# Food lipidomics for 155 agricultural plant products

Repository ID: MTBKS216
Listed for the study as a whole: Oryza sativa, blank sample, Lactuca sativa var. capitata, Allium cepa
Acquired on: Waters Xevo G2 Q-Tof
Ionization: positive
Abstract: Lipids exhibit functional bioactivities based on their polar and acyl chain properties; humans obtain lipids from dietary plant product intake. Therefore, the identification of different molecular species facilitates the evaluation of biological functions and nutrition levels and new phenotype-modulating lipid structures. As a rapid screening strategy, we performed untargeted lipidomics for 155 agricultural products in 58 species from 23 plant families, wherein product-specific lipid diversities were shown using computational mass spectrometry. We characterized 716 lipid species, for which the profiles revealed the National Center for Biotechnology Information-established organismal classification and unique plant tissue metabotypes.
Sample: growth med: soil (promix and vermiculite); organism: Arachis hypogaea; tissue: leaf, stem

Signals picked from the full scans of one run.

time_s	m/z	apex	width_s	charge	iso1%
671	171.145	4.9e2	2	-	-
671	758.576	4.3e2	3	-	-
672	919.852	4.7e2	5	-	-
672	183.153	6.5e2	2	-	-
672	125.111	5.2e2	1	-	-
672	371.315	4.8e2	1	-	-
672	978.916	4.0e2	2	-	-
672	190.957	1.0e3	7	-	-
672	964.930	9.0e2	7	-	-
672	1047.937	3.8e2	1	-	-
672	871.557	6.8e2	2	-	-
672	983.951	5.7e2	1	-	-
672	151.125	5.6e2	4	-	-
673	392.286	6.9e2	4	-	-
673	965.903	6.0e2	3	-	-
673	800.808	4.1e2	4	1	77
673	169.132	9.6e2	7	-	-
673	943.901	7.7e2	1	-	-
673	965.936	4.9e2	1	-	-
673	690.519	9.0e2	3	-	-
674	800.827	5.5e2	4	-	-
674	955.907	4.5e2	3	-	-
674	386.396	4.3e2	2	-	-
674	410.389	8.3e2	3	-	-
674	944.892	5.1e2	2	-	-
674	171.149	4.7e2	4	-	-
674	695.461	3.5e2	9	-	-
674	188.957	1.0e3	6	-	-
674	982.937	8.1e2	3	1	92
674	427.377	6.7e2	3	-	-
675	936.878	7.3e2	4	-	-
675	871.571	6.2e2	5	-	-
675	977.894	4.9e2	1	-	-
675	767.748	4.2e2	3	-	-
675	125.108	4.0e2	3	-	-
675	691.513	4.9e2	4	-	-
676	893.870	1.1e3	2	1	57
676	410.380	8.2e2	2	-	-
676	427.376	7.3e2	4	-	-
676	151.123	4.3e2	5	-	-
676	983.960	4.3e2	2	-	-
676	812.650	4.8e2	1	-	-
676	964.944	8.4e2	5	-	-
676	536.434	5.0e2	1	-	-
676	688.480	3.4e2	2	-	-
676	169.134	7.8e2	7	-	-
676	920.869	4.6e2	2	-	-
677	149.931	1.3e3	12	-	-
677	767.759	4.9e2	1	-	-
677	824.767	4.7e2	1	-	-
677	965.929	4.4e2	3	-	-
677	1066.990	3.9e2	7	-	-
677	209.158	6.4e2	2	-	-
677	114.085	4.0e2	2	-	-
677	893.891	1.7e3	3	-	-
677	1087.980	6.3e2	3	-	-
677	983.916	6.1e2	3	-	-
677	139.115	5.5e2	2	-	-
677	207.160	4.7e2	3	-	-
677	170.129	1.2e3	6	-	-
677	1088.001	8.3e2	3	-	-
677	199.170	4.1e2	2	-	-
677	183.152	4.1e2	3	-	-
677	918.905	3.7e2	2	-	-
677	237.181	3.3e2	2	-	-
678	183.148	5.8e2	5	-	-
678	125.106	5.4e2	5	-	-
678	338.341	5.0e2	2	-	-
678	919.854	3.3e2	4	-	-
678	371.306	5.8e2	2	-	-
678	1515.472	5.7e2	3	-	-
678	807.794	4.2e2	2	-	-
679	690.496	7.4e2	4	-	-
679	392.289	6.6e2	5	-	-
679	155.119	4.1e2	6	-	-
679	151.119	3.5e2	2	-	-
679	978.909	6.6e2	1	-	-
679	1516.445	3.8e2	5	-	-
680	410.386	1.0e3	6	-	-
680	183.145	4.3e2	2	-	-
680	808.782	3.9e2	6	-	-
680	936.855	9.4e2	3	-	-
680	663.608	8.3e2	2	-	-
680	938.875	4.0e2	3	-	-
680	1137.834	3.6e2	3	-	-
680	902.812	6.5e2	2	-	-
680	990.929	5.3e2	3	-	-
680	758.563	5.2e2	3	-	-
680	167.035	4.3e2	4	-	-
680	279.158	4.0e2	3	-	-
680	918.902	3.4e2	2	-	-
681	871.577	1.0e3	3	-	-
681	338.338	4.8e2	1	-	-
681	128.108	3.9e2	4	-	-
681	129.102	5.3e2	7	-	-
681	872.563	3.9e2	3	-	-
681	139.120	5.5e2	2	-	-
681	1518.444	4.6e2	3	-	-
681	142.122	3.3e2	2	-	-
682	170.126	1.1e3	1	-	-
